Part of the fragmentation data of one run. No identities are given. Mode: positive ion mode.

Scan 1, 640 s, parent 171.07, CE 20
# m/z,norm. int.
81.05,7
83.06,20
96.07,18
109.08,11
124.09,100
125.10,9

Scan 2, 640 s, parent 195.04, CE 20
# m/z,norm. int.
73.03,42
105.01,100

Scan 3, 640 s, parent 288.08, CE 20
# m/z,norm. int.
85.03,19
97.03,15
106.05,100
126.03,54
168.04,22
270.07,15

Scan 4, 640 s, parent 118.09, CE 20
# m/z,norm. int.
72.08,53
118.09,100

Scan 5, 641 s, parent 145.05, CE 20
# m/z,norm. int.
84.05,100
102.06,21
130.06,11

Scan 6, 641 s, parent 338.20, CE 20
# m/z,norm. int.
148.06,100
192.03,81
262.14,71
280.14,54

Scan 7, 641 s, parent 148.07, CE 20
# m/z,norm. int.
84.05,100
85.05,4
102.06,23
130.05,10

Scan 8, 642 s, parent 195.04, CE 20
# m/z,norm. int.
73.03,30
77.01,9
105.00,100
107.00,5

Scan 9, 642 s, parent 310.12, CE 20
# m/z,norm. int.
84.05,11
85.03,6
97.03,32
102.06,15
114.06,14
126.06,6
127.04,9
130.06,21
142.06,10
148.07,24
160.07,6
161.07,8
180.07,6
208.07,7
226.08,14
228.09,5
246.10,13
274.10,30
292.11,100
293.11,12
294.11,7
310.12,11

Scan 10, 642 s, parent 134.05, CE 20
# m/z,norm. int.
74.03,100
87.06,11
88.04,24

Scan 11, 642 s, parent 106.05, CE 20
# m/z,norm. int.
88.04,100
104.11,96

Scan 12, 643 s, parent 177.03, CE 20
# m/z,norm. int.
70.07,100
113.07,46
118.09,38
134.05,14
159.08,51

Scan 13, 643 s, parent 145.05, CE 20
# m/z,norm. int.
84.05,100
102.06,21
130.05,11

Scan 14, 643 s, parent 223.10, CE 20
# m/z,norm. int.
85.03,100
97.03,78
144.07,64

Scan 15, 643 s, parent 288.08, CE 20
# m/z,norm. int.
85.03,30
106.05,81
126.03,100
138.03,19
168.04,39
270.07,20

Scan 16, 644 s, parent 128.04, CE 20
# m/z,norm. int.
70.07,9
71.06,63
84.05,100
85.05,23
88.09,12
113.09,9

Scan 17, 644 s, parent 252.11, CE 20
# m/z,norm. int.
90.06,37
97.03,19
102.06,38
148.07,20
170.08,18
188.10,23
216.09,59
234.10,100
235.11,17

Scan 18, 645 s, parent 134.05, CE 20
# m/z,norm. int.
70.03,13
74.03,100
88.04,38

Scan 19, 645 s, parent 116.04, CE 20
# m/z,norm. int.
70.07,100

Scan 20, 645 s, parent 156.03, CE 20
# m/z,norm. int.
110.08,100

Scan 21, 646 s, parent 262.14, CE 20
# m/z,norm. int.
203.06,100

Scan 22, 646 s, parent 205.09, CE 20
# m/z,norm. int.
84.05,100
85.03,42
130.06,43
142.05,33

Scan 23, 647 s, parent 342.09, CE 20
# m/z,norm. int.
102.06,26
130.05,30
148.07,100
326.13,14

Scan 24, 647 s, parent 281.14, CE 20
# m/z,norm. int.
72.09,37
84.08,24
87.04,11
102.10,10
118.09,20
127.04,8
130.06,9
130.09,19
148.07,22
161.08,10
198.12,19
216.13,51
217.13,9
244.12,32
262.14,100
263.14,19

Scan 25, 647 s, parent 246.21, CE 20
# m/z,norm. int.
88.08,25
246.21,100

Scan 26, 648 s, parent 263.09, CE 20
# m/z,norm. int.
101.01,67
203.06,100

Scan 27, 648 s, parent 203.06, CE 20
# m/z,norm. int.
84.05,100
85.03,94
119.02,52

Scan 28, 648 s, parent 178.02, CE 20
# m/z,norm. int.
118.09,100

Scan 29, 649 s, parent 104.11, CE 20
# m/z,norm. int.
104.11,100

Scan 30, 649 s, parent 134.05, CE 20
# m/z,norm. int.
70.03,14
74.03,100
88.04,35

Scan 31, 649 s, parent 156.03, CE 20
# m/z,norm. int.
110.08,100

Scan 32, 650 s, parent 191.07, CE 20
# m/z,norm. int.
70.03,77
74.03,100

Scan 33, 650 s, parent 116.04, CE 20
# m/z,norm. int.
70.07,100

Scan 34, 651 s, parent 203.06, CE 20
# m/z,norm. int.
84.05,81
85.03,100

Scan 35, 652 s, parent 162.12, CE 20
# m/z,norm. int.
162.12,100

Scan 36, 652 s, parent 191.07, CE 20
# m/z,norm. int.
70.03,91
74.03,100

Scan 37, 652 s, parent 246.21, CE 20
# m/z,norm. int.
246.21,100

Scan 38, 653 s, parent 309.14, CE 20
# m/z,norm. int.
97.03,60
130.05,39
273.12,67
274.10,48
292.11,100

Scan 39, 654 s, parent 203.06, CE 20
# m/z,norm. int.
84.05,100
85.03,84
101.01,53
119.02,65

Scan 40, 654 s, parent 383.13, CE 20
# m/z,norm. int.
203.06,100

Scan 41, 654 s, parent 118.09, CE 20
# m/z,norm. int.
118.09,100

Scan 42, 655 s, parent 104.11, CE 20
# m/z,norm. int.
104.11,100

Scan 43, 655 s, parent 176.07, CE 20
# m/z,norm. int.
118.09,100

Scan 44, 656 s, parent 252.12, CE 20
# m/z,norm. int.
90.06,37
102.06,51
188.10,41
216.09,48
234.10,100

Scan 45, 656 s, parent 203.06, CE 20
# m/z,norm. int.
84.05,62
85.03,100
101.01,93
119.02,68

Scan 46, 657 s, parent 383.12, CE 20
# m/z,norm. int.
203.06,100
204.06,8

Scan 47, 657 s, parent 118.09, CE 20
# m/z,norm. int.
72.08,36
118.09,100

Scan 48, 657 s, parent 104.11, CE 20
# m/z,norm. int.
104.11,100

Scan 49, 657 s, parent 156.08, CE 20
# m/z,norm. int.
98.98,30
110.08,100

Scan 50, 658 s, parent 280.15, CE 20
# m/z,norm. int.
72.08,44
84.08,19
130.09,14
198.12,15
216.13,48
244.12,31
262.13,100
263.14,21
264.11,14

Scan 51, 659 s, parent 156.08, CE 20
# m/z,norm. int.
98.98,30
110.08,100

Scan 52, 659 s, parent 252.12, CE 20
# m/z,norm. int.
90.06,27
102.06,47
188.10,28
216.09,43
234.10,100

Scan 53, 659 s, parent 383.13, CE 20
# m/z,norm. int.
203.06,100

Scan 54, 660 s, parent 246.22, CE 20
# m/z,norm. int.
246.21,100

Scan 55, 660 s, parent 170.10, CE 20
# m/z,norm. int.
83.06,21
96.07,21
109.08,19
124.09,100
170.10,19

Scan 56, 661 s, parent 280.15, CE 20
# m/z,norm. int.
72.08,22
84.08,17
97.03,11
98.98,14
118.09,18
127.04,11
198.12,18
216.13,26
244.13,25
262.13,100
263.14,17

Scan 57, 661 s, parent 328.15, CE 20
# m/z,norm. int.
120.09,29
132.09,24
264.13,24
292.12,31
310.13,100
311.14,33

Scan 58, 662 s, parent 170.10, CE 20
# m/z,norm. int.
83.06,20
96.07,13
97.08,9
109.08,11
124.09,100
170.10,9

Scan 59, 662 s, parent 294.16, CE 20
# m/z,norm. int.
86.10,19
88.04,20
132.11,14
161.07,14
212.13,15
230.15,40
258.14,34
276.15,100
277.16,14

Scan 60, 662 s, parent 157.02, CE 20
# m/z,norm. int.
83.06,29
93.05,19
98.98,42
110.08,100

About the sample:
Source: Homo sapiens
Mass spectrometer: Bruker Impact II QqTOF
Material: serum
Method: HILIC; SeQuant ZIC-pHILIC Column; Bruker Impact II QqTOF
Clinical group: compensated NAFLD-related cirrhosis
Sample: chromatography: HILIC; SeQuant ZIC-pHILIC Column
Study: Cirrhosis-related metabolomics study
